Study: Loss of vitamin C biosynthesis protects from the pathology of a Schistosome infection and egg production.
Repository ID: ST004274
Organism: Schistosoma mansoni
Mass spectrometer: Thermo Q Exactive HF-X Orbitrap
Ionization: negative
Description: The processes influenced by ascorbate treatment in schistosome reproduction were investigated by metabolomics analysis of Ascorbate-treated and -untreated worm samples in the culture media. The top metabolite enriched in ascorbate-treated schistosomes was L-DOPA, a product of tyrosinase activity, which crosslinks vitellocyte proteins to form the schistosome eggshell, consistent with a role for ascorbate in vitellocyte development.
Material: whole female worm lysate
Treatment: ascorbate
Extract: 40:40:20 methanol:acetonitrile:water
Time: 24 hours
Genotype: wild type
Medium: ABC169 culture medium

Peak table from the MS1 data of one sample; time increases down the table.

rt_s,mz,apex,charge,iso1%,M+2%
167,497.167,2.4e6,-,-,-
167,462.177,2.3e6,-,-,-
167,834.530,2.2e6,1,57,-
167,107.050,2.0e6,-,-,-
167,159.030,1.8e6,-,-,-
167,861.551,1.7e6,1,39,-
167,450.299,1.7e6,-,-,-
167,857.520,1.6e6,1,39,-
167,504.309,1.6e6,-,-,-
167,206.082,1.4e6,-,-,-
167,658.409,1.3e6,-,-,-
167,466.330,1.0e6,-,-,-
167,863.568,1.0e6,-,-,-
167,883.535,9.9e5,-,-,-
167,422.268,9.5e5,-,-,-
167,184.002,9.5e5,-,-,-
167,362.101,9.2e5,-,-,-
167,243.078,8.8e5,-,-,-
167,556.326,7.7e5,-,-,-
167,494.325,7.7e5,-,-,-
167,408.252,7.6e5,-,-,-
167,157.051,7.2e5,-,-,-
167,91.055,7.0e5,-,-,-
167,492.346,6.5e5,-,-,-
167,911.565,5.8e5,-,-,-
167,211.056,4.8e5,-,-,-
167,437.268,4.3e5,-,-,-
167,122.025,4.0e5,-,-,-
168,836.546,2.5e6,1,52,-
168,149.024,2.3e6,-,-,-
168,810.530,2.2e6,1,50,-
168,619.289,1.5e6,1,41,-
168,625.337,1.1e6,-,-,-
168,275.104,1.1e6,-,-,-
168,438.299,7.9e5,-,-,-
168,743.469,4.0e5,-,-,-
168,808.514,3.1e5,-,-,-
168,236.093,2.7e5,-,-,-
170,241.083,9.9e5,-,-,-
170,125.036,9.4e5,-,-,-
170,248.084,6.0e5,-,-,-
170,377.135,3.2e5,-,-,-
170,572.300,3.2e5,-,-,-
170,277.060,2.6e5,-,-,-
171,247.032,2.9e5,-,-,-
171,219.107,2.1e5,-,-,-
172,179.093,7.3e5,-,-,-
172,156.999,3.6e5,-,-,-
173,255.157,1.8e5,-,-,-
174,249.136,6.0e5,-,-,-
174,167.020,2.4e5,-,-,-
174,160.868,2.4e5,-,-,-
174,223.028,2.1e5,-,-,-
174,174.955,1.7e5,-,-,-
174,463.283,1.7e5,-,-,-
174,790.539,1.5e5,-,-,-
174,165.041,1.4e5,-,-,-
175,169.098,4.6e5,-,-,-
175,94.997,3.1e5,-,-,-
175,841.580,3.0e5,-,-,-
175,299.027,2.5e5,-,-,-
175,244.130,2.3e5,-,-,-
175,96.009,2.2e5,-,-,-
175,153.067,2.0e5,-,-,-
175,211.028,1.9e5,-,-,-
175,190.054,1.7e5,-,-,-
176,96.977,4.5e5,-,-,-
176,866.592,3.8e5,-,-,-
176,894.623,3.1e5,-,-,-
176,342.146,2.4e5,-,-,-
176,920.638,2.0e5,-,-,-
176,224.104,1.7e5,-,-,-
176,77.822,1.4e5,-,-,-
177,868.608,4.2e5,-,-,-
177,196.065,2.9e5,-,-,-
179,134.865,4.0e5,-,-,-
179,218.052,2.7e5,-,-,-
179,457.236,2.1e5,-,-,-
179,844.608,2.1e5,-,-,-
179,842.556,1.9e5,-,-,-
179,228.161,1.7e5,-,-,-
179,255.225,1.7e5,-,-,-
179,246.057,1.5e5,-,-,-
180,76.970,2.4e6,-,-,-
180,166.051,2.1e6,1,10,7
180,135.042,2.0e6,-,-,-
180,115.040,1.5e6,-,-,-
180,95.980,9.5e5,-,-,-
180,215.982,9.1e5,-,-,-
180,818.592,5.0e5,1,46,-
180,178.072,4.6e5,-,-,-
180,138.056,4.0e5,-,-,-
180,131.037,2.0e5,-,-,-
180,144.992,1.9e5,-,-,-
180,235.109,1.8e5,-,-,-
180,200.039,1.7e5,-,-,-
180,870.587,1.6e5,-,-,-
180,96.985,1.6e5,-,-,-
180,251.104,1.5e5,-,-,-
181,218.103,1.8e6,-,-,-
181,96.977,5.1e5,-,-,-
181,231.135,4.3e5,-,-,-
181,156.005,2.7e5,-,-,-
181,242.967,2.7e5,-,-,-
181,184.984,2.2e5,-,-,-
181,199.073,1.6e5,-,-,-
181,185.046,1.2e5,-,-,-
182,346.133,9.3e5,1,14,-
182,187.109,6.8e5,-,-,-
182,135.054,6.2e5,-,-,-
182,147.066,4.5e5,-,-,-
182,201.125,4.0e5,-,-,-
182,203.104,3.1e5,-,-,-
182,259.120,2.6e5,-,-,-
182,351.221,2.1e5,-,-,-
182,219.028,1.7e5,-,-,-
182,459.327,1.5e5,-,-,-
182,90.010,1.2e5,-,-,-
183,172.958,2.3e6,-,-,-
183,217.048,2.2e6,-,-,-
183,152.986,9.9e5,-,-,-
183,139.938,3.6e5,-,-,-
183,289.070,3.4e5,-,-,-
183,248.086,3.0e5,-,-,-
183,170.997,2.6e5,-,-,-
183,213.186,2.4e5,-,-,-
183,892.608,2.3e5,1,68,-
183,596.255,2.2e5,-,-,-
183,179.989,2.2e5,-,-,-
183,857.519,2.0e5,-,-,-
183,248.114,1.8e5,-,-,-
183,158.082,1.7e5,-,-,-
183,767.543,1.4e5,-,-,-
183,213.077,1.3e5,-,-,-
183,310.174,1.1e5,-,-,-
184,137.940,2.5e6,-,-,-
184,135.055,7.0e5,-,-,-
184,135.050,6.0e5,-,-,-
184,309.062,5.1e5,-,-,-
184,173.093,3.4e5,-,-,-
184,253.015,3.1e5,-,-,-
184,225.088,2.5e5,-,-,-
184,213.038,2.5e5,-,-,-
184,794.571,2.4e5,-,-,-
184,253.128,2.2e5,-,-,-
184,792.555,2.2e5,-,-,-
184,136.948,2.1e5,-,-,-
184,93.035,2.1e5,-,-,-
184,326.111,1.9e5,-,-,-
184,185.028,1.5e5,-,-,-
185,293.080,1.8e6,1,20,-
185,126.017,8.9e5,-,-,-
185,237.092,8.3e5,-,-,-
185,189.040,4.6e5,-,-,-
185,227.104,3.4e5,-,-,-
185,239.060,2.4e5,-,-,-
185,176.039,1.9e5,-,-,-
187,270.102,1.7e6,-,-,-
187,231.033,1.6e6,-,-,-
187,233.022,5.7e5,-,-,-
187,99.020,5.7e5,-,-,-
187,156.001,5.3e5,-,-,-
187,199.038,4.1e5,-,-,-
187,249.981,3.3e5,-,-,-
187,103.040,3.3e5,-,-,-
187,198.054,3.0e5,-,-,-
187,109.942,2.4e5,-,-,-
187,142.957,1.9e5,-,-,-
187,507.329,1.8e5,-,-,-
187,267.147,1.6e5,-,-,-
187,353.067,1.2e5,-,-,-
188,252.124,1.1e6,-,-,-
188,309.054,4.4e5,-,-,-
188,353.034,3.0e5,-,-,-
188,112.999,2.6e5,-,-,-
188,325.311,2.0e5,-,-,-
188,248.587,1.8e5,-,-,-
188,595.289,1.5e5,-,-,-
188,303.233,1.4e5,-,-,-
189,175.038,4.6e5,-,-,-
189,435.252,4.5e5,-,-,-
189,916.607,2.1e5,-,-,-
189,163.040,2.1e5,-,-,-
189,723.516,1.5e5,-,-,-
189,196.011,1.5e5,-,-,-
189,313.165,1.5e5,-,-,-
189,483.152,1.4e5,-,-,-
189,622.307,1.2e5,-,-,-
190,135.048,2.4e6,1,16,-
190,217.119,9.4e5,-,-,-
190,135.035,6.7e5,-,-,-
190,465.304,3.2e5,-,-,-
190,94.963,3.2e5,-,-,-
190,200.986,2.5e5,-,-,-
190,244.965,2.3e5,-,-,-
190,509.308,2.2e5,-,-,-
190,208.065,2.0e5,-,-,-
190,236.096,1.9e5,-,-,-
190,232.979,1.7e5,-,-,-
190,183.066,1.3e5,-,-,-
191,179.056,3.0e5,-,-,-
191,197.063,2.9e5,-,-,-
191,271.105,2.2e5,-,-,-
191,242.176,2.1e5,-,-,-
191,392.008,2.0e5,-,-,-
191,471.131,2.0e5,-,-,-
191,185.155,1.9e5,-,-,-
191,105.019,1.6e5,-,-,-
191,88.264,1.4e5,-,-,-
191,74.024,1.2e5,-,-,-
192,99.045,2.5e6,1,4,6
192,229.156,1.0e6,-,-,-
192,160.061,4.4e5,-,-,-
192,148.906,3.4e5,-,-,-
192,326.198,2.2e5,-,-,-
192,162.866,2.2e5,-,-,-
192,308.187,2.0e5,-,-,-
192,174.955,1.9e5,-,-,-
192,241.077,1.7e5,-,-,-
192,695.313,1.7e5,-,-,-
192,944.638,1.6e5,-,-,-
192,117.929,1.6e5,-,-,-
192,168.050,1.6e5,-,-,-
192,134.633,1.3e5,-,-,-
193,375.031,1.8e6,-,-,-
193,353.044,9.2e5,-,-,-
193,353.173,6.1e5,-,-,-
193,598.308,5.2e5,-,-,-
193,143.035,5.0e5,-,-,-
193,96.977,4.6e5,-,-,-
193,181.051,3.9e5,-,-,-
193,564.137,2.9e5,-,-,-
193,88.263,2.3e5,-,-,-
193,298.157,2.3e5,-,-,-
193,274.120,2.1e5,-,-,-
193,643.288,2.0e5,-,-,-
193,729.088,1.8e5,-,-,-
193,151.040,1.4e5,-,-,-
193,757.355,1.3e5,-,-,-
193,141.938,1.2e5,-,-,-
193,105.955,1.1e5,-,-,-
194,156.998,3.2e5,-,-,-
194,142.026,2.8e5,-,-,-
194,240.161,2.0e5,-,-,-
194,242.075,2.0e5,-,-,-
194,144.067,1.5e5,-,-,-
194,141.092,1.5e5,-,-,-
196,135.016,1.9e6,-,-,-
196,210.088,6.8e5,-,-,-
196,208.986,3.1e5,-,-,-
196,227.023,2.8e5,-,-,-
196,624.324,2.7e5,-,-,-
196,179.056,2.2e5,-,-,-
196,253.218,1.9e5,-,-,-
196,352.042,1.5e5,-,-,-
196,360.072,1.2e5,-,-,-
197,124.991,2.0e6,-,-,-
197,470.128,7.3e5,-,-,-
197,96.970,5.3e5,-,-,-
197,508.304,4.8e5,-,-,-
197,621.303,4.5e5,-,-,-
197,376.034,4.2e5,-,-,-
197,869.610,3.2e5,-,-,-
197,148.015,3.1e5,-,-,-
197,236.093,3.0e5,-,-,-
197,161.082,2.8e5,-,-,-
197,94.997,2.0e5,-,-,-
197,169.050,1.9e5,-,-,-
197,154.087,1.8e5,-,-,-
197,100.934,1.7e5,-,-,-
197,214.145,1.7e5,-,-,-
197,261.088,1.6e5,-,-,-
197,239.060,1.5e5,-,-,-
197,168.999,1.4e5,-,-,-
197,165.041,1.3e5,-,-,-
197,129.028,1.3e5,-,-,-
197,116.043,1.3e5,-,-,-
197,179.071,1.1e5,-,-,-
198,116.928,1.8e6,-,-,-
198,597.305,1.3e6,-,-,-
198,148.906,8.8e5,-,-,-
198,247.072,8.7e5,2,27,-
198,391.005,7.0e5,-,-,-
198,173.045,6.2e5,-,-,-
198,212.060,3.9e5,-,-,-
198,623.321,3.9e5,-,-,-
198,88.004,3.8e5,-,-,-
198,254.080,3.7e5,-,-,-
198,202.108,3.1e5,-,-,-
198,173.957,3.1e5,-,-,-
198,164.072,3.0e5,-,-,-
198,212.075,3.0e5,-,-,-
198,599.045,2.9e5,-,-,-
198,279.084,2.5e5,-,-,-
198,142.998,2.3e5,-,-,-
198,89.043,1.8e5,-,-,-
198,173.009,1.6e5,-,-,-
198,150.028,1.6e5,-,-,-
198,149.831,1.4e5,-,-,-
198,199.098,1.4e5,-,-,-
199,127.040,2.6e6,1,5,-
199,234.064,6.9e5,-,-,-
199,599.593,3.1e5,-,-,-
199,599.053,2.7e5,-,-,-
199,72.993,2.7e5,-,-,-
199,613.336,2.5e5,-,-,-
199,258.036,2.5e5,-,-,-
199,131.037,1.9e5,-,-,-
199,112.988,1.3e5,-,-,-
199,151.903,1.3e5,-,-,-
199,247.112,1.3e5,-,-,-
200,83.050,4.3e5,-,-,-
200,111.022,4.2e5,-,-,-
200,132.923,3.1e5,-,-,-
200,599.587,2.0e5,-,-,-
200,637.277,1.0e5,-,-,-
201,585.341,1.7e6,1,28,-
201,524.299,1.4e6,1,24,-
201,122.033,9.8e5,-,-,-
201,186.056,5.3e5,-,-,-
201,583.325,4.9e5,1,43,-
201,352.065,4.1e5,-,-,-
201,83.025,4.0e5,-,-,-
201,176.984,3.7e5,-,-,-
201,128.933,2.7e5,-,-,-
201,131.944,2.1e5,-,-,-
201,230.159,1.8e5,-,-,-
201,125.061,1.5e5,-,-,-
201,217.108,1.3e5,-,-,-
201,96.985,1.3e5,-,-,-
201,199.007,9.7e4,-,-,-
202,571.289,2.7e6,1,24,-
202,115.921,2.0e6,-,-,-
202,130.944,1.5e6,-,-,-
202,585.305,4.4e5,1,38,-
202,681.324,3.8e5,1,32,-
202,599.348,2.9e5,-,-,-
202,138.988,2.8e5,-,-,-
202,179.056,2.8e5,-,-,-
202,127.042,2.3e5,-,-,-
202,480.273,2.3e5,-,-,-
202,155.005,2.2e5,-,-,-
202,116.921,2.2e5,-,-,-
202,234.566,1.7e5,-,-,-
202,229.039,1.4e5,-,-,-
202,246.057,1.3e5,-,-,-
202,136.974,1.2e5,-,-,-
202,152.048,1.1e5,-,-,-
202,149.001,9.6e4,-,-,-
204,143.071,1.9e6,1,7,-
204,557.310,8.5e5,1,31,-
204,126.936,3.8e5,-,-,-
204,385.975,2.7e5,-,-,-
204,371.060,2.5e5,-,-,-
204,254.961,1.4e5,-,-,-
204,622.307,1.3e5,-,-,-
204,221.082,1.1e5,-,-,-
204,311.296,9.7e4,-,-,-
205,148.906,9.9e5,-,-,-
206,865.580,1.7e5,-,-,-
206,183.033,1.1e5,-,-,-
207,178.880,5.6e5,-,-,-
207,134.895,2.5e5,-,-,-
207,402.359,2.3e5,-,-,-
208,146.908,2.7e6,-,-,-
208,160.869,1.6e5,-,-,-
208,279.099,1.0e5,-,-,-
208,255.225,9.5e4,-,-,-
210,158.871,5.0e5,-,-,-
210,261.135,1.4e5,-,-,-
210,203.033,1.3e5,-,-,-
210,127.003,9.8e4,-,-,-
210,122.072,9.2e4,-,-,-
212,168.989,2.6e6,-,-,-
212,293.115,1.8e5,-,-,-
212,300.182,1.6e5,-,-,-
212,422.328,1.3e5,-,-,-
212,151.040,1.0e5,-,-,-
213,192.958,1.5e5,-,-,-
214,160.868,2.6e5,-,-,-
214,413.339,2.2e5,1,32,-
214,167.837,2.1e5,-,-,-
214,376.307,1.6e5,-,-,-
214,169.834,1.5e5,-,-,-
214,228.205,9.2e4,-,-,-
215,156.991,2.1e6,-,-,-
215,155.874,2.1e5,-,-,-
216,85.004,8.3e5,-,-,-
216,126.953,4.4e5,-,-,-
216,159.103,1.5e5,-,-,-
217,615.315,2.3e5,1,51,-
218,98.025,4.3e5,-,-,-
220,327.135,2.0e5,-,-,-
220,399.323,1.5e5,-,-,-
220,459.327,9.6e4,-,-,-
222,255.310,1.2e5,-,-,-
223,215.140,2.4e5,-,-,-
223,200.039,1.8e5,-,-,-
223,385.307,1.2e5,-,-,-
223,220.065,1.2e5,-,-,-
